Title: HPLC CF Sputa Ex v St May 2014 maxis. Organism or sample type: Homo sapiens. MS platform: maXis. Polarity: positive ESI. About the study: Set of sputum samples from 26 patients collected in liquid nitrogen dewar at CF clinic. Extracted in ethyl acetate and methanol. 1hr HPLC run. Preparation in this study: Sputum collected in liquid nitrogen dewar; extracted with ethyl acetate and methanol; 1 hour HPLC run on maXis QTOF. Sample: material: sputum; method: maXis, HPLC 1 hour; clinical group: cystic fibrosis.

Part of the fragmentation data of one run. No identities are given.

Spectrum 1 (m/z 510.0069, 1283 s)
* 507.2408 -> 1000
* 229.1192 -> 678
* 342.2029 -> 625
* 166.0881 -> 547
* 508.2509 -> 482
* 279.1746 -> 441
* 201.1364 -> 363
* 508.2870 -> 331
* 508.2696 -> 326
* 280.1773 -> 310
* 467.2008 -> 302
* 506.2513 -> 298
* 132.1055 -> 286
* 332.1798 -> 273
* 166.0324 -> 269
* 233.1584 -> 241
* 343.2042 -> 233
* 195.0812 -> 229
* 219.1545 -> 229
* 348.0942 -> 229
* 230.1348 -> 224
* 353.1471 -> 224
* 420.2269 -> 224
* 464.1843 -> 224
* 132.1189 -> 220
* 230.1117 -> 220
* 464.2914 -> 220
* 394.1419 -> 216
* 160.0433 -> 212
* 175.0657 -> 212
* 239.1419 -> 212
* 299.1457 -> 208
* 377.6785 -> 208
* 505.5552 -> 204
* 508.2229 -> 204
* 120.0798 -> 200

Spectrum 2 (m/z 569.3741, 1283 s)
* 229.1563 -> 1000
* 229.1190 -> 347
* 201.1246 -> 317
* 440.3268 -> 187
* 230.1584 -> 177
* 242.1496 -> 155
* 342.2107 -> 155
* 159.0939 -> 146
* 567.3337 -> 132
* 217.1386 -> 130
* 228.1728 -> 101
* 341.2315 -> 101
* 215.1387 -> 93
* 352.1685 -> 85
* 188.0720 -> 82
* 355.2321 -> 80
* 328.2287 -> 78
* 470.2600 -> 69
* 341.2407 -> 67
* 389.7756 -> 67
* 343.2246 -> 66
* 309.2272 -> 65
* 202.1281 -> 65
* 215.1007 -> 63
* 340.1681 -> 61
* 456.3175 -> 57
* 446.7952 -> 56
* 230.1216 -> 52
* 120.0807 -> 50
* 455.3171 -> 50
* 129.1025 -> 50
* 205.1038 -> 50
* 335.1376 -> 47
* 243.1439 -> 46
* 383.2307 -> 44
* 267.8188 -> 44

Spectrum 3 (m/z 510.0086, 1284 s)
* 507.2502 -> 1000
* 229.1173 -> 872
* 201.1212 -> 643
* 279.1673 -> 448
* 508.2464 -> 401
* 166.0901 -> 340
* 120.0844 -> 310
* 394.1533 -> 303
* 202.1288 -> 286
* 400.1498 -> 246
* 146.0864 -> 239
* 261.1597 -> 239
* 407.2226 -> 229
* 187.1107 -> 202
* 142.0720 -> 199
* 286.1732 -> 199
* 395.1182 -> 195
* 465.1924 -> 195
* 216.1451 -> 192
* 246.0891 -> 192
* 343.1635 -> 185
* 507.1266 -> 182
* 199.1759 -> 178
* 230.1243 -> 178
* 307.1014 -> 178
* 313.1477 -> 178
* 167.0937 -> 175
* 188.0782 -> 175
* 247.1351 -> 175
* 284.1418 -> 175
* 305.1775 -> 175
* 366.6664 -> 175
* 389.1843 -> 175
* 184.0930 -> 172
* 269.1090 -> 172
* 506.1598 -> 172

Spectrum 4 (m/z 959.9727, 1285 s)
* 217.0699 -> 1000
* 204.0926 -> 802
* 268.1281 -> 683
* 176.0645 -> 653
* 496.2314 -> 604
* 286.1328 -> 584
* 766.3137 -> 574
* 121.0821 -> 555
* 389.1549 -> 544
* 480.4937 -> 544
* 344.1607 -> 535
* 658.8112 -> 535
* 542.2473 -> 525
* 113.9544 -> 515
* 280.0308 -> 515
* 656.2775 -> 515
* 382.1827 -> 505
* 819.7253 -> 505
* 304.1467 -> 495
* 311.2164 -> 495
* 328.1051 -> 495
* 468.1983 -> 495
* 573.2801 -> 495
* 642.3083 -> 495
* 225.0905 -> 485
* 244.1279 -> 485
* 272.0789 -> 485
* 308.1547 -> 485
* 169.1396 -> 475
* 367.6760 -> 475
* 186.0840 -> 465
* 276.1578 -> 465
* 277.1964 -> 465
* 488.2042 -> 465
* 766.3853 -> 465
* 136.0903 -> 456

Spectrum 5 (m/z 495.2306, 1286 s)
* 396.1535 -> 1000
* 380.1418 -> 428
* 397.1596 -> 369
* 249.0471 -> 296
* 299.0994 -> 282
* 493.2849 -> 240
* 267.0610 -> 184
* 213.0982 -> 158
* 381.1452 -> 155
* 152.1026 -> 146
* 362.1256 -> 143
* 166.0831 -> 141
* 451.2110 -> 141
* 229.1540 -> 136
* 267.1724 -> 133
* 138.0481 -> 129
* 214.1590 -> 122
* 237.1219 -> 109
* 439.1829 -> 109
* 120.0866 -> 107
* 131.0554 -> 107
* 270.1049 -> 105
* 131.0714 -> 104
* 273.1324 -> 100
* 308.1618 -> 100
* 132.1024 -> 99
* 133.0892 -> 99
* 383.4707 -> 99
* 178.0622 -> 97
* 215.1478 -> 97
* 318.1227 -> 97
* 378.1403 -> 97
* 379.1637 -> 97
* 187.1325 -> 95
* 156.0268 -> 94
* 248.0742 -> 94

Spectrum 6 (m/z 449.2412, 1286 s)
* 336.1526 -> 1000
* 449.2409 -> 278
* 120.0798 -> 202
* 265.1198 -> 198
* 389.2159 -> 159
* 159.0924 -> 149
* 265.1476 -> 138
* 247.1024 -> 136
* 136.0780 -> 132
* 287.1086 -> 132
* 256.1052 -> 127
* 327.1371 -> 127
* 318.1201 -> 125
* 223.0696 -> 123
* 321.1266 -> 123
* 447.3067 -> 123
* 126.1288 -> 121
* 126.9318 -> 121
* 278.1010 -> 121
* 159.1070 -> 119
* 238.0920 -> 119
* 166.0917 -> 117
* 213.0837 -> 117
* 154.1720 -> 115
* 293.0117 -> 115
* 302.0456 -> 115
* 63.9791 -> 113
* 170.0704 -> 113
* 181.9837 -> 113
* 384.1302 -> 113
* 146.0264 -> 110
* 195.8934 -> 110
* 227.0369 -> 110
* 284.1017 -> 110
* 386.1855 -> 110
* 443.1756 -> 110

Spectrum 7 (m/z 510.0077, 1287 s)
* 229.1201 -> 1000
* 507.2453 -> 830
* 279.1707 -> 515
* 201.1232 -> 493
* 465.2022 -> 486
* 394.1531 -> 373
* 483.2248 -> 337
* 202.1251 -> 268
* 230.1298 -> 268
* 358.2137 -> 246
* 169.0931 -> 239
* 189.0223 -> 235
* 425.1866 -> 228
* 167.0746 -> 217
* 215.1372 -> 214
* 444.2101 -> 207
* 116.0698 -> 203
* 119.0927 -> 203
* 247.1134 -> 203
* 275.2137 -> 199
* 147.0468 -> 196
* 263.1122 -> 196
* 423.6832 -> 196
* 433.4719 -> 196
* 121.0878 -> 192
* 245.0889 -> 192
* 382.8401 -> 192
* 421.2515 -> 192
* 289.9869 -> 188
* 132.0704 -> 185
* 166.0885 -> 185
* 257.0798 -> 185
* 451.2363 -> 185
* 277.0839 -> 181
* 133.1078 -> 177
* 171.1133 -> 177

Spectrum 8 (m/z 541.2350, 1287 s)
* 480.4946 -> 1000
* 541.2294 -> 929
* 498.4863 -> 628
* 205.1028 -> 428
* 499.0021 -> 428
* 159.0904 -> 414
* 537.3246 -> 400
* 201.1171 -> 352
* 229.1119 -> 352
* 166.0907 -> 338
* 489.6730 -> 319
* 243.1387 -> 314
* 419.7798 -> 295
* 375.1678 -> 291
* 261.1681 -> 286
* 359.0986 -> 286
* 173.1403 -> 276
* 370.2067 -> 276
* 395.4663 -> 276
* 411.1872 -> 276
* 310.9290 -> 271
* 376.1468 -> 271
* 451.4936 -> 271
* 503.2743 -> 271
* 415.7915 -> 267
* 377.1694 -> 262
* 369.9712 -> 257
* 507.5002 -> 257
* 532.2050 -> 257
* 179.9324 -> 252
* 194.7901 -> 252
* 371.1693 -> 252
* 386.4708 -> 252
* 129.1051 -> 248
* 143.1216 -> 248
* 289.1106 -> 248

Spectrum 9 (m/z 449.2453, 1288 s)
* 336.1555 -> 1000
* 265.1231 -> 304
* 157.1339 -> 212
* 338.1723 -> 205
* 236.1170 -> 203
* 120.0784 -> 201
* 449.2386 -> 194
* 188.0685 -> 176
* 217.1109 -> 148
* 349.0786 -> 148
* 337.1594 -> 146
* 197.9358 -> 142
* 225.1293 -> 142
* 289.7262 -> 139
* 149.0987 -> 137
* 247.1020 -> 132
* 341.1480 -> 132
* 249.1021 -> 130
* 278.1042 -> 130
* 130.0653 -> 128
* 239.0870 -> 128
* 325.0759 -> 128
* 182.0778 -> 126
* 214.0542 -> 126
* 317.9134 -> 126
* 300.7406 -> 121
* 316.9427 -> 121
* 420.2643 -> 121
* 199.1097 -> 119
* 298.0089 -> 119
* 332.6662 -> 119
* 345.2257 -> 119
* 144.0102 -> 116
* 335.1769 -> 116
* 393.6572 -> 116
* 156.1037 -> 114

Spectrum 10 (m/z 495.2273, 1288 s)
* 396.1534 -> 1000
* 495.2204 -> 380
* 397.1561 -> 370
* 380.1400 -> 302
* 493.2767 -> 242
* 169.1369 -> 224
* 493.2366 -> 187
* 243.1377 -> 183
* 398.1636 -> 182
* 299.0974 -> 159
* 378.1461 -> 125
* 493.3448 -> 120
* 395.1636 -> 111
* 153.0691 -> 108
* 334.1609 -> 107
* 267.0564 -> 104
* 235.1952 -> 96
* 394.1663 -> 95
* 341.1946 -> 93
* 396.2210 -> 92
* 379.1556 -> 90
* 237.1216 -> 87
* 267.0872 -> 87
* 449.1932 -> 86
* 167.0745 -> 84
* 320.8842 -> 84
* 405.1652 -> 84
* 249.1303 -> 83
* 318.0836 -> 83
* 349.1975 -> 83
* 391.9626 -> 83
* 127.0941 -> 81
* 411.2152 -> 81
* 417.2654 -> 81
* 185.0952 -> 80
* 262.1964 -> 80

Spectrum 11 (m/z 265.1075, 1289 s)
* 263.1987 -> 1000
* 139.1249 -> 835
* 180.9468 -> 781
* 236.0865 -> 781
* 175.9986 -> 753
* 262.1227 -> 753
* 139.0358 -> 740
* 168.0372 -> 740
* 172.9937 -> 740
* 124.0494 -> 712
* 214.9336 -> 712
* 120.0777 -> 699
* 164.0148 -> 699
* 193.1727 -> 699
* 219.9268 -> 699
* 119.0905 -> 685
* 239.0839 -> 685
* 116.0634 -> 671
* 214.9628 -> 671
* 182.9482 -> 658
* 176.0170 -> 644
* 263.1406 -> 644
* 191.0643 -> 630
* 194.9040 -> 630
* 221.9374 -> 616
* 261.1157 -> 616
* 122.0906 -> 603
* 124.9391 -> 603
* 136.9778 -> 603
* 138.9889 -> 603
* 186.9856 -> 603
* 230.9242 -> 603
* 141.0453 -> 589
* 151.0768 -> 589
* 244.0875 -> 589
* 159.0114 -> 575

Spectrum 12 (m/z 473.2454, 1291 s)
* 215.1402 -> 1000
* 231.1114 -> 269
* 120.0781 -> 164
* 213.1301 -> 122
* 259.1273 -> 122
* 216.1448 -> 106
* 170.0489 -> 103
* 229.1561 -> 103
* 199.1796 -> 98
* 274.1458 -> 96
* 84.0305 -> 92
* 227.1746 -> 90
* 152.0733 -> 86
* 169.1355 -> 86
* 217.1500 -> 83
* 158.8284 -> 82
* 260.1086 -> 79
* 441.2686 -> 77
* 132.1069 -> 76
* 178.1470 -> 76
* 173.1391 -> 75
* 158.9662 -> 73
* 200.1323 -> 73
* 345.0963 -> 73
* 172.0835 -> 72
* 185.1223 -> 72
* 246.1327 -> 72
* 341.6696 -> 72
* 92.0359 -> 71
* 428.1436 -> 71
* 173.0957 -> 69
* 193.1009 -> 69
* 233.1353 -> 69
* 254.0979 -> 69
* 348.1505 -> 69
* 350.1791 -> 69

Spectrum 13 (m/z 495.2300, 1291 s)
* 396.1552 -> 1000
* 495.2238 -> 617
* 397.1577 -> 469
* 237.1242 -> 264
* 299.0978 -> 197
* 493.2497 -> 193
* 352.1480 -> 170
* 267.1709 -> 166
* 253.0847 -> 161
* 493.2939 -> 160
* 335.1538 -> 141
* 380.1463 -> 133
* 132.1041 -> 128
* 381.1558 -> 124
* 250.0476 -> 118
* 200.0873 -> 111
* 378.1542 -> 111
* 65.0909 -> 106
* 267.0577 -> 106
* 159.0950 -> 103
* 256.1464 -> 103
* 347.6720 -> 103
* 386.0720 -> 103
* 316.1502 -> 101
* 120.0810 -> 97
* 169.0956 -> 97
* 138.0558 -> 94
* 175.1212 -> 94
* 184.0822 -> 94
* 169.1447 -> 92
* 204.0813 -> 91
* 213.0981 -> 91
* 312.6598 -> 91
* 136.0751 -> 89
* 156.0888 -> 89
* 171.1080 -> 87

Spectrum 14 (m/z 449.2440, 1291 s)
* 336.1540 -> 1000
* 219.1075 -> 430
* 248.1168 -> 229
* 246.1215 -> 203
* 449.2398 -> 181
* 266.1229 -> 177
* 120.0790 -> 173
* 338.1594 -> 173
* 268.0923 -> 145
* 158.9763 -> 143
* 207.1077 -> 138
* 337.1653 -> 138
* 287.1596 -> 132
* 265.1254 -> 130
* 298.1393 -> 130
* 225.0697 -> 127
* 188.0701 -> 125
* 220.0417 -> 125
* 357.9238 -> 125
* 241.0649 -> 123
* 296.1650 -> 121
* 311.0831 -> 121
* 197.1309 -> 119
* 235.1027 -> 119
* 255.0592 -> 119
* 174.0519 -> 117
* 198.9834 -> 117
* 210.2227 -> 117
* 304.1512 -> 117
* 224.0685 -> 114
* 333.2431 -> 114
* 158.1350 -> 112
* 285.1750 -> 112
* 289.6821 -> 112
* 393.1957 -> 112
* 132.0497 -> 110

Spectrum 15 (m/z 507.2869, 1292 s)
* 201.1252 -> 1000
* 229.1181 -> 333
* 394.1543 -> 321
* 166.0845 -> 310
* 120.0795 -> 220
* 279.1649 -> 218
* 199.1782 -> 160
* 141.0997 -> 149
* 263.0632 -> 149
* 129.1005 -> 138
* 407.3735 -> 129
* 230.1227 -> 128
* 299.0739 -> 126
* 411.1668 -> 124
* 147.0324 -> 122
* 199.0692 -> 121
* 202.1259 -> 119
* 188.1048 -> 113
* 229.1546 -> 110
* 414.6861 -> 108
* 314.8540 -> 105
* 281.0755 -> 101
* 184.1010 -> 99
* 196.1216 -> 99
* 221.1019 -> 99
* 341.1720 -> 99
* 184.0724 -> 98
* 204.1324 -> 98
* 263.1471 -> 98
* 267.1671 -> 98
* 323.0856 -> 98
* 353.1323 -> 98
* 358.1458 -> 98
* 155.1487 -> 96
* 187.1216 -> 96
* 235.1068 -> 96

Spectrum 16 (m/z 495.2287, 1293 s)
* 396.1509 -> 1000
* 237.1222 -> 185
* 493.3028 -> 180
* 493.2519 -> 174
* 299.0991 -> 156
* 397.1541 -> 148
* 398.1604 -> 143
* 378.1321 -> 138
* 267.1684 -> 97
* 267.0570 -> 88
* 249.0486 -> 80
* 380.1471 -> 78
* 352.1547 -> 72
* 372.1656 -> 71
* 386.1226 -> 70
* 150.0497 -> 68
* 311.0689 -> 68
* 424.1700 -> 68
* 457.2749 -> 65
* 247.1350 -> 64
* 380.1994 -> 64
* 115.1098 -> 62
* 282.0907 -> 62
* 328.0869 -> 62
* 441.1825 -> 62
* 298.1117 -> 61
* 477.1996 -> 61
* 130.0670 -> 60
* 137.0848 -> 60
* 217.1459 -> 60
* 138.0520 -> 59
* 221.1284 -> 59
* 279.1628 -> 59
* 324.1234 -> 59
* 360.8978 -> 59
* 491.2710 -> 59

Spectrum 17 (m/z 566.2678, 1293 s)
* 159.0924 -> 1000
* 187.1091 -> 373
* 335.1396 -> 339
* 144.0826 -> 254
* 336.1385 -> 215
* 307.1418 -> 211
* 155.0828 -> 208
* 227.1753 -> 208
* 130.0638 -> 197
* 263.1328 -> 194
* 185.1617 -> 192
* 551.2666 -> 192
* 158.0874 -> 190
* 170.0587 -> 183
* 213.1503 -> 183
* 290.1357 -> 174
* 331.1324 -> 172
* 188.1116 -> 169
* 136.0784 -> 153
* 235.1147 -> 149
* 248.1112 -> 149
* 177.1028 -> 146
* 166.0607 -> 142
* 243.1408 -> 140
* 262.1125 -> 140
* 475.8150 -> 140
* 132.0802 -> 137
* 210.0609 -> 137
* 285.2051 -> 137
* 288.1175 -> 137
* 340.1935 -> 137
* 453.1288 -> 137
* 53.9297 -> 135
* 266.7816 -> 135
* 483.3394 -> 133
* 227.2225 -> 130

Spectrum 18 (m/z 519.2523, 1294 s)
* 120.0802 -> 1000
* 213.0857 -> 328
* 150.9701 -> 250
* 229.1628 -> 225
* 365.1599 -> 189
* 277.1201 -> 181
* 170.9883 -> 178
* 183.1283 -> 178
* 414.1743 -> 172
* 216.1141 -> 167
* 172.0430 -> 153
* 433.9568 -> 153
* 182.1313 -> 150
* 362.0584 -> 150
* 387.1235 -> 150
* 166.1197 -> 147
* 269.1056 -> 147
* 310.1333 -> 147
* 120.1068 -> 144
* 416.3031 -> 144
* 159.0940 -> 142
* 160.9453 -> 142
* 185.1276 -> 142
* 201.1010 -> 142
* 230.1391 -> 142
* 501.2417 -> 142
* 133.8469 -> 139
* 151.0840 -> 139
* 215.0909 -> 139
* 232.0798 -> 139
* 319.0696 -> 139
* 354.1454 -> 139
* 423.1877 -> 139
* 430.2442 -> 139
* 197.1029 -> 136
* 249.1258 -> 136

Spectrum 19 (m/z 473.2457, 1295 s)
* 215.1391 -> 1000
* 231.1132 -> 339
* 120.0834 -> 253
* 169.1306 -> 151
* 259.1124 -> 119
* 232.1155 -> 111
* 187.1051 -> 96
* 336.1713 -> 86
* 120.1037 -> 83
* 137.0871 -> 83
* 128.0003 -> 79
* 281.0797 -> 69
* 228.8409 -> 68
* 132.1091 -> 67
* 286.1125 -> 67
* 423.2368 -> 67
* 210.0240 -> 66
* 229.1266 -> 66
* 145.0955 -> 64
* 176.0783 -> 64
* 357.1340 -> 64
* 251.1492 -> 63
* 236.9609 -> 62
* 190.0706 -> 61
* 152.0735 -> 60
* 193.0952 -> 60
* 280.0040 -> 60
* 126.0975 -> 59
* 161.0891 -> 59
* 189.1068 -> 59
* 429.1808 -> 59
* 120.0122 -> 58
* 156.0912 -> 58
* 209.0968 -> 58
* 210.0582 -> 58
* 291.0678 -> 58

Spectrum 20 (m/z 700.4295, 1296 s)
* 229.1188 -> 1000
* 242.1503 -> 913
* 342.2085 -> 655
* 201.1239 -> 650
* 359.2355 -> 453
* 129.1007 -> 376
* 263.1416 -> 376
* 231.1036 -> 342
* 341.2211 -> 333
* 202.1243 -> 282
* 131.1183 -> 272
* 266.1228 -> 272
* 355.2264 -> 270
* 231.1742 -> 253
* 152.1074 -> 239
* 217.1387 -> 239
* 230.1194 -> 227
* 585.3592 -> 222
* 155.0867 -> 214
* 183.1525 -> 212
* 203.1078 -> 212
* 258.1365 -> 210
* 215.1404 -> 205
* 323.2070 -> 205
* 197.1282 -> 198
* 297.1861 -> 198
* 225.1230 -> 188
* 209.1101 -> 183
* 340.1634 -> 183
* 136.0764 -> 181
* 235.1402 -> 181
* 511.1733 -> 178
* 228.1374 -> 154
* 489.1798 -> 147
* 358.0628 -> 142
* 159.1133 -> 140

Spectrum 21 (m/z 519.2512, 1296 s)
* 120.0807 -> 1000
* 213.0882 -> 607
* 279.1717 -> 580
* 241.0793 -> 409
* 167.0895 -> 337
* 517.2019 -> 337
* 449.1602 -> 282
* 197.1295 -> 246
* 384.1013 -> 246
* 110.9162 -> 234
* 398.1050 -> 234
* 353.1358 -> 230
* 390.1889 -> 222
* 159.0920 -> 218
* 246.1357 -> 218
* 396.1186 -> 218
* 183.1202 -> 214
* 391.2226 -> 214
* 339.9772 -> 210
* 177.1134 -> 206
* 196.0544 -> 206
* 297.1444 -> 206
* 356.1765 -> 206
* 121.0868 -> 202
* 130.0747 -> 202
* 136.0761 -> 202
* 200.2081 -> 202
* 245.1759 -> 202
* 263.1259 -> 202
* 275.0330 -> 202
* 314.2085 -> 202
* 203.1222 -> 198
* 235.1057 -> 198
* 257.1529 -> 198
* 355.1902 -> 198
* 389.1762 -> 198

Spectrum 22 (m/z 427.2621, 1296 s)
* 197.1308 -> 1000
* 225.1292 -> 876
* 132.1004 -> 690
* 130.0670 -> 664
* 136.0716 -> 655
* 128.9108 -> 584
* 290.8880 -> 566
* 149.1278 -> 549
* 312.1816 -> 540
* 203.1391 -> 522
* 261.1123 -> 513
* 256.1017 -> 496
* 146.0623 -> 487
* 286.1293 -> 478
* 310.6938 -> 478
* 354.9654 -> 478
* 174.1830 -> 469
* 368.8473 -> 469
* 146.0839 -> 460
* 159.0885 -> 460
* 230.1180 -> 460
* 251.1303 -> 460
* 257.2039 -> 460
* 288.9988 -> 442
* 330.2044 -> 442
* 179.0398 -> 434
* 256.1304 -> 434
* 320.0724 -> 434
* 349.1787 -> 434
* 223.0991 -> 425
* 289.1746 -> 425
* 139.0450 -> 416
* 217.0375 -> 416
* 314.3813 -> 416
* 380.1832 -> 416
* 119.0687 -> 407

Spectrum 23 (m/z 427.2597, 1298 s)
* 203.1384 -> 1000
* 132.1028 -> 656
* 296.1645 -> 584
* 204.1402 -> 362
* 133.1097 -> 326
* 225.1214 -> 323
* 157.1325 -> 263
* 197.1294 -> 260
* 268.1661 -> 219
* 382.2577 -> 216
* 381.2438 -> 213
* 297.1628 -> 201
* 351.4304 -> 201
* 354.6546 -> 192
* 231.0601 -> 183
* 283.1304 -> 177
* 382.6842 -> 177
* 129.1127 -> 168
* 132.1272 -> 168
* 216.0983 -> 168
* 243.1594 -> 168
* 343.1560 -> 168
* 361.7067 -> 168
* 137.0359 -> 165
* 374.1784 -> 165
* 233.0471 -> 162
* 299.1117 -> 162
* 424.2029 -> 162
* 235.1707 -> 159
* 218.1433 -> 156
* 269.1919 -> 156
* 245.1826 -> 153
* 316.1501 -> 153
* 390.9632 -> 153
* 227.0667 -> 150
* 364.8257 -> 150

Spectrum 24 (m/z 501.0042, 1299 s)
* 499.2461 -> 1000
* 144.0817 -> 966
* 215.1177 -> 832
* 215.1438 -> 655
* 120.1038 -> 588
* 229.1581 -> 588
* 358.1532 -> 538
* 434.7310 -> 538
* 355.1603 -> 513
* 197.1283 -> 496
* 271.1776 -> 496
* 340.2633 -> 487
* 346.1354 -> 487
* 440.0042 -> 471
* 167.9649 -> 462
* 298.1118 -> 462
* 363.1603 -> 454
* 149.1400 -> 445
* 193.0980 -> 445
* 370.1507 -> 445
* 459.5484 -> 445
* 242.1961 -> 437
* 260.1686 -> 437
* 423.1674 -> 437
* 259.0977 -> 428
* 451.4557 -> 428
* 497.2330 -> 428
* 315.3163 -> 420
* 386.1891 -> 420
* 132.1105 -> 412
* 200.0984 -> 412
* 393.0694 -> 412
* 204.1437 -> 403
* 227.1647 -> 403
* 325.2263 -> 403
* 390.8531 -> 403

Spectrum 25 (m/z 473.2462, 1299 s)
* 215.1405 -> 1000
* 231.1140 -> 268
* 120.0788 -> 183
* 229.1544 -> 160
* 166.0881 -> 128
* 197.1328 -> 101
* 303.1210 -> 92
* 199.0655 -> 83
* 216.1407 -> 83
* 262.1061 -> 83
* 348.1244 -> 82
* 292.8872 -> 81
* 391.6672 -> 80
* 278.0278 -> 79
* 200.1322 -> 75
* 162.0782 -> 71
* 364.6700 -> 71
* 178.1286 -> 70
* 127.0549 -> 69
* 131.0007 -> 69
* 340.2193 -> 69
* 362.1712 -> 69
* 210.9439 -> 68
* 230.1150 -> 68
* 215.1707 -> 66
* 226.7881 -> 66
* 274.0997 -> 65
* 285.0440 -> 65
* 296.0862 -> 65
* 199.0874 -> 64
* 203.0882 -> 64
* 339.1455 -> 64
* 273.1261 -> 63
* 308.8810 -> 63
* 357.1158 -> 63
* 466.1275 -> 63

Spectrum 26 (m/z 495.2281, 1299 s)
* 396.1524 -> 1000
* 495.2255 -> 652
* 380.1446 -> 412
* 493.2597 -> 323
* 493.2956 -> 293
* 397.1538 -> 272
* 237.1158 -> 254
* 395.1715 -> 217
* 138.0568 -> 211
* 378.1443 -> 211
* 299.0985 -> 174
* 267.1683 -> 165
* 174.0702 -> 153
* 187.0725 -> 149
* 183.1606 -> 144
* 295.1051 -> 144
* 398.1536 -> 144
* 199.1825 -> 142
* 333.9838 -> 140
* 369.1618 -> 140
* 379.1483 -> 140
* 162.0926 -> 137
* 225.1412 -> 135
* 331.1265 -> 135
* 227.0626 -> 128
* 249.0496 -> 128
* 256.0986 -> 126
* 324.0727 -> 126
* 361.1774 -> 126
* 426.0682 -> 124
* 199.1208 -> 121
* 321.1406 -> 121
* 138.0784 -> 119
* 224.1160 -> 119
* 335.0567 -> 119
* 431.1935 -> 119

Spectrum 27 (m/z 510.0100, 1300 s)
* 507.2416 -> 1000
* 508.2452 -> 581
* 215.1435 -> 395
* 394.1573 -> 264
* 133.0822 -> 257
* 506.2546 -> 230
* 285.1570 -> 220
* 120.0810 -> 199
* 456.7819 -> 181
* 319.0736 -> 175
* 466.2048 -> 173
* 376.1643 -> 170
* 166.0864 -> 165
* 159.0916 -> 162
* 473.4325 -> 160
* 229.1131 -> 157
* 144.0793 -> 152
* 217.2075 -> 152
* 136.0717 -> 149
* 366.1638 -> 147
* 196.1382 -> 144
* 264.1492 -> 144
* 310.2279 -> 141
* 410.1915 -> 141
* 282.1475 -> 139
* 183.1122 -> 136
* 188.0992 -> 136
* 259.1090 -> 136
* 326.1682 -> 136
* 423.2859 -> 136
* 129.1005 -> 134
* 261.1645 -> 134
* 348.1726 -> 134
* 462.2591 -> 134
* 219.1518 -> 131
* 395.1688 -> 131

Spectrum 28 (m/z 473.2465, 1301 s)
* 215.1403 -> 1000
* 120.0822 -> 471
* 231.1148 -> 225
* 199.0711 -> 218
* 227.0649 -> 202
* 172.0706 -> 200
* 259.1106 -> 195
* 169.1304 -> 181
* 215.1756 -> 176
* 341.1514 -> 172
* 209.0577 -> 156
* 229.1523 -> 153
* 229.1810 -> 139
* 267.1942 -> 128
* 163.1042 -> 124
* 146.1079 -> 120
* 108.8443 -> 116
* 185.1654 -> 116
* 132.0976 -> 115
* 181.1291 -> 115
* 245.1265 -> 113
* 293.1237 -> 113
* 186.0976 -> 111
* 331.1011 -> 111
* 352.9116 -> 111
* 209.0853 -> 109
* 145.0737 -> 107
* 253.1288 -> 107
* 302.0970 -> 107
* 129.0684 -> 103
* 199.1853 -> 103
* 224.9144 -> 103
* 166.0992 -> 101
* 239.0689 -> 101
* 162.0799 -> 97
* 186.1245 -> 97

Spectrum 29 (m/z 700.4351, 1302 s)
* 229.1199 -> 1000
* 201.1250 -> 745
* 242.1498 -> 661
* 342.2045 -> 580
* 215.1422 -> 440
* 341.2226 -> 383
* 263.1056 -> 364
* 183.1073 -> 260
* 263.1376 -> 256
* 355.2294 -> 229
* 199.1881 -> 226
* 383.2279 -> 224
* 249.1615 -> 221
* 120.0818 -> 204
* 455.2899 -> 197
* 260.1119 -> 194
* 343.2077 -> 189
* 214.1553 -> 187
* 197.1258 -> 184
* 230.1220 -> 174
* 136.0725 -> 167
* 565.8956 -> 167
* 411.1786 -> 165
* 172.1246 -> 162
* 264.1404 -> 160
* 331.1572 -> 160
* 299.1757 -> 157
* 286.1999 -> 155
* 410.2466 -> 155
* 83.0580 -> 150
* 217.1363 -> 150
* 243.1548 -> 150
* 202.1513 -> 147
* 213.0837 -> 145
* 302.1821 -> 142
* 495.2144 -> 142

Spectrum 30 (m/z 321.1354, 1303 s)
* 238.0513 -> 1000
* 188.0759 -> 634
* 194.0746 -> 483
* 211.9037 -> 441
* 193.0329 -> 414
* 205.0566 -> 400
* 215.0530 -> 393
* 238.0932 -> 393
* 174.0964 -> 386
* 172.0560 -> 379
* 185.0762 -> 379
* 223.0320 -> 372
* 173.9941 -> 365
* 239.0619 -> 365
* 319.0735 -> 365
* 108.8422 -> 352
* 132.0734 -> 352
* 191.0862 -> 352
* 131.0726 -> 338
* 140.0127 -> 338
* 158.0674 -> 338
* 170.0531 -> 338
* 180.0976 -> 331
* 123.9386 -> 324
* 159.1046 -> 324
* 238.8839 -> 324
* 271.0891 -> 324
* 123.0415 -> 317
* 186.2357 -> 317
* 193.0731 -> 317
* 222.0726 -> 317
* 130.0637 -> 310
* 232.0767 -> 310
* 239.1022 -> 310
* 144.9182 -> 303
* 155.1089 -> 303

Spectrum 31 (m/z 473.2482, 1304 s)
* 215.1391 -> 1000
* 362.1663 -> 183
* 232.1180 -> 179
* 231.1116 -> 176
* 294.1420 -> 152
* 216.1507 -> 149
* 120.0825 -> 142
* 453.1302 -> 115
* 169.1371 -> 102
* 186.1000 -> 102
* 199.0773 -> 97
* 245.1790 -> 97
* 181.0668 -> 95
* 201.1228 -> 92
* 283.1604 -> 89
* 254.1612 -> 88
* 290.8813 -> 85
* 215.1756 -> 84
* 406.0981 -> 83
* 257.1095 -> 81
* 298.0877 -> 81
* 349.1490 -> 81
* 230.1030 -> 76
* 228.1616 -> 74
* 270.1504 -> 74
* 284.1383 -> 74
* 295.1529 -> 74
* 313.2189 -> 74
* 149.0720 -> 73
* 184.0961 -> 73
* 371.1115 -> 73
* 382.1864 -> 73
* 139.0615 -> 72
* 236.0344 -> 72
* 246.0952 -> 72
* 279.1628 -> 72

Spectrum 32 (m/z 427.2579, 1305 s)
* 132.1011 -> 1000
* 197.1293 -> 960
* 202.0920 -> 580
* 133.0501 -> 540
* 327.1440 -> 508
* 183.1983 -> 500
* 274.1984 -> 500
* 193.0309 -> 492
* 255.1290 -> 492
* 317.9558 -> 492
* 118.0706 -> 484
* 120.1059 -> 444
* 392.1317 -> 444
* 234.0803 -> 428
* 241.1266 -> 421
* 143.0953 -> 413
* 160.0435 -> 413
* 201.1066 -> 413
* 316.8257 -> 413
* 157.1416 -> 405
* 238.0427 -> 405
* 310.0913 -> 405
* 424.7108 -> 405
* 120.0753 -> 397
* 151.0889 -> 397
* 155.1040 -> 397
* 157.0690 -> 397
* 164.1064 -> 397
* 173.0669 -> 397
* 198.1316 -> 397
* 272.1936 -> 397
* 350.9720 -> 397
* 365.8594 -> 397
* 185.1411 -> 389
* 253.1257 -> 381
* 284.1986 -> 381

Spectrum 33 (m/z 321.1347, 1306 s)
* 238.0568 -> 1000
* 240.0523 -> 766
* 239.0500 -> 327
* 204.9002 -> 317
* 280.8966 -> 302
* 146.0591 -> 293
* 147.8268 -> 293
* 299.2150 -> 288
* 159.0716 -> 278
* 156.8972 -> 273
* 158.0882 -> 268
* 234.1200 -> 263
* 190.1173 -> 259
* 231.0512 -> 254
* 174.9555 -> 249
* 118.0610 -> 244
* 196.8686 -> 244
* 240.8859 -> 244
* 65.0556 -> 239
* 235.9460 -> 239
* 264.8529 -> 239
* 269.9316 -> 239
* 163.1120 -> 234
* 223.0279 -> 234
* 321.1371 -> 234
* 130.0667 -> 229
* 156.0664 -> 224
* 187.0536 -> 224
* 188.0752 -> 224
* 218.9018 -> 224
* 185.0168 -> 219
* 203.0824 -> 219
* 212.0574 -> 219
* 130.0829 -> 215
* 222.9982 -> 215
* 276.1083 -> 215

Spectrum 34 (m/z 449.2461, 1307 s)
* 336.1560 -> 1000
* 449.2487 -> 406
* 229.1567 -> 281
* 120.0816 -> 236
* 265.1167 -> 192
* 256.0605 -> 186
* 396.0357 -> 181
* 314.7447 -> 172
* 328.7032 -> 172
* 245.0660 -> 164
* 185.0547 -> 158
* 243.2402 -> 158
* 277.1798 -> 158
* 272.1183 -> 156
* 226.0671 -> 153
* 226.1514 -> 153
* 324.2375 -> 153
* 195.1149 -> 150
* 215.0882 -> 150
* 281.1212 -> 150
* 402.2726 -> 150
* 223.0705 -> 147
* 246.0953 -> 147
* 321.6897 -> 147
* 432.1232 -> 147
* 132.1046 -> 144
* 141.1043 -> 144
* 157.1364 -> 144
* 188.0721 -> 144
* 295.0301 -> 144
* 308.8427 -> 144
* 195.0843 -> 142
* 236.0254 -> 142
* 326.1846 -> 142
* 122.8388 -> 139
* 203.1393 -> 139

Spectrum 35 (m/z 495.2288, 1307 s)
* 396.1551 -> 1000
* 495.2246 -> 453
* 267.0661 -> 321
* 120.0799 -> 302
* 380.1387 -> 216
* 493.2954 -> 206
* 493.2373 -> 198
* 238.1318 -> 183
* 397.1584 -> 167
* 300.1091 -> 158
* 299.1058 -> 144
* 362.1245 -> 132
* 229.1630 -> 128
* 267.1711 -> 128
* 239.1147 -> 121
* 124.0517 -> 117
* 174.0536 -> 115
* 287.1562 -> 115
* 399.1441 -> 115
* 354.0746 -> 113
* 129.1118 -> 111
* 172.0874 -> 111
* 318.8500 -> 111
* 382.8386 -> 111
* 399.6726 -> 109
* 424.2194 -> 109
* 118.0836 -> 107
* 181.0543 -> 107
* 206.9890 -> 107
* 315.1717 -> 107
* 159.0911 -> 105
* 208.1434 -> 105
* 232.0254 -> 105
* 255.1100 -> 105
* 260.0340 -> 105
* 311.1287 -> 105

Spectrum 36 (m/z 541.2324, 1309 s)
* 428.1459 -> 1000
* 263.0642 -> 612
* 120.0806 -> 550
* 160.0963 -> 434
* 397.4775 -> 388
* 281.0790 -> 320
* 197.1344 -> 314
* 541.2319 -> 294
* 282.0706 -> 275
* 410.1380 -> 272
* 173.1342 -> 269
* 538.3348 -> 246
* 188.0679 -> 240
* 429.1463 -> 233
* 386.1151 -> 227
* 297.2029 -> 207
* 528.2946 -> 207
* 167.0838 -> 201
* 288.1527 -> 201
* 355.7191 -> 201
* 480.5061 -> 197
* 338.1834 -> 188
* 386.4684 -> 188
* 131.0964 -> 184
* 328.1772 -> 184
* 417.1599 -> 184
* 229.1180 -> 181
* 276.1041 -> 181
* 301.1173 -> 181
* 330.9856 -> 181
* 429.1697 -> 181
* 157.0931 -> 178
* 239.1759 -> 178
* 294.1360 -> 178
* 298.1734 -> 178
* 306.1266 -> 178

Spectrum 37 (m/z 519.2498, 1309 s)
* 120.0810 -> 1000
* 279.1707 -> 461
* 517.2050 -> 285
* 159.0913 -> 209
* 196.0644 -> 199
* 121.0896 -> 164
* 246.0860 -> 156
* 115.9542 -> 151
* 133.1121 -> 149
* 198.1345 -> 149
* 239.1116 -> 149
* 260.0950 -> 149
* 289.0565 -> 146
* 268.1595 -> 144
* 243.1741 -> 141
* 393.2510 -> 141
* 302.1647 -> 139
* 454.2444 -> 136
* 323.1858 -> 134
* 442.7821 -> 134
* 175.9933 -> 131
* 344.1814 -> 131
* 381.2544 -> 131
* 123.0439 -> 128
* 197.0389 -> 128
* 213.1137 -> 128
* 243.1412 -> 128
* 409.1595 -> 128
* 90.9101 -> 126
* 234.1231 -> 126
* 241.0910 -> 126
* 268.0175 -> 126
* 271.0305 -> 126
* 186.1030 -> 123
* 227.1046 -> 123
* 303.1385 -> 123

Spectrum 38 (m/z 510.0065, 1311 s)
* 507.2519 -> 1000
* 197.1310 -> 534
* 259.1102 -> 473
* 173.1324 -> 450
* 277.1567 -> 450
* 384.2005 -> 450
* 241.0869 -> 435
* 270.1016 -> 435
* 432.9876 -> 435
* 181.0892 -> 427
* 298.1292 -> 427
* 221.0961 -> 420
* 440.1960 -> 420
* 478.6911 -> 420
* 487.1857 -> 420
* 120.0841 -> 412
* 129.1074 -> 405
* 221.1496 -> 405
* 411.0783 -> 405
* 438.1584 -> 405
* 461.0461 -> 405
* 507.7762 -> 405
* 144.0842 -> 397
* 187.1062 -> 397
* 376.1120 -> 397
* 165.0503 -> 389
* 380.9478 -> 389
* 227.1807 -> 382
* 277.1336 -> 382
* 364.1465 -> 382
* 156.0764 -> 374
* 256.1453 -> 374
* 432.1688 -> 374
* 508.2713 -> 374
* 195.1455 -> 366
* 233.1657 -> 366

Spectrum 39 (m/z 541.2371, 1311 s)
* 498.4951 -> 1000
* 159.0922 -> 624
* 498.9922 -> 549
* 480.4850 -> 435
* 301.1557 -> 431
* 442.4858 -> 400
* 537.3149 -> 345
* 539.3065 -> 345
* 318.1898 -> 329
* 342.2053 -> 298
* 372.1574 -> 286
* 538.3322 -> 275
* 229.1553 -> 271
* 174.0556 -> 251
* 439.2269 -> 251
* 471.7168 -> 251
* 378.1857 -> 247
* 252.0988 -> 239
* 502.0216 -> 235
* 526.5046 -> 235
* 169.0957 -> 231
* 510.4996 -> 231
* 524.6083 -> 224
* 201.1295 -> 220
* 177.1155 -> 216
* 453.4904 -> 216
* 173.1220 -> 212
* 373.1806 -> 212
* 424.4817 -> 212
* 473.2512 -> 212
* 263.0681 -> 208
* 474.2476 -> 208
* 489.4824 -> 208
* 223.1320 -> 204
* 229.1249 -> 204
* 413.2420 -> 204

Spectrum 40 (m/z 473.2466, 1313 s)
* 215.1403 -> 1000
* 231.1132 -> 510
* 120.0807 -> 472
* 362.1731 -> 312
* 216.1416 -> 281
* 130.0670 -> 182
* 232.1149 -> 160
* 169.1331 -> 143
* 217.1322 -> 134
* 471.2247 -> 134
* 156.0689 -> 132
* 266.1423 -> 106
* 265.1154 -> 105
* 146.0672 -> 103
* 188.0665 -> 103
* 436.4782 -> 103
* 144.0435 -> 101
* 259.1158 -> 101
* 433.6910 -> 101
* 127.0348 -> 99
* 132.0832 -> 99
* 326.6695 -> 99
* 145.0596 -> 97
* 193.1119 -> 97
* 330.0854 -> 97
* 346.1387 -> 97
* 56.0857 -> 95
* 312.1572 -> 95
* 121.0011 -> 94
* 166.0839 -> 94
* 184.0686 -> 94
* 429.6590 -> 94
* 139.0967 -> 92
* 392.8230 -> 92
* 130.0897 -> 90
* 169.0620 -> 90
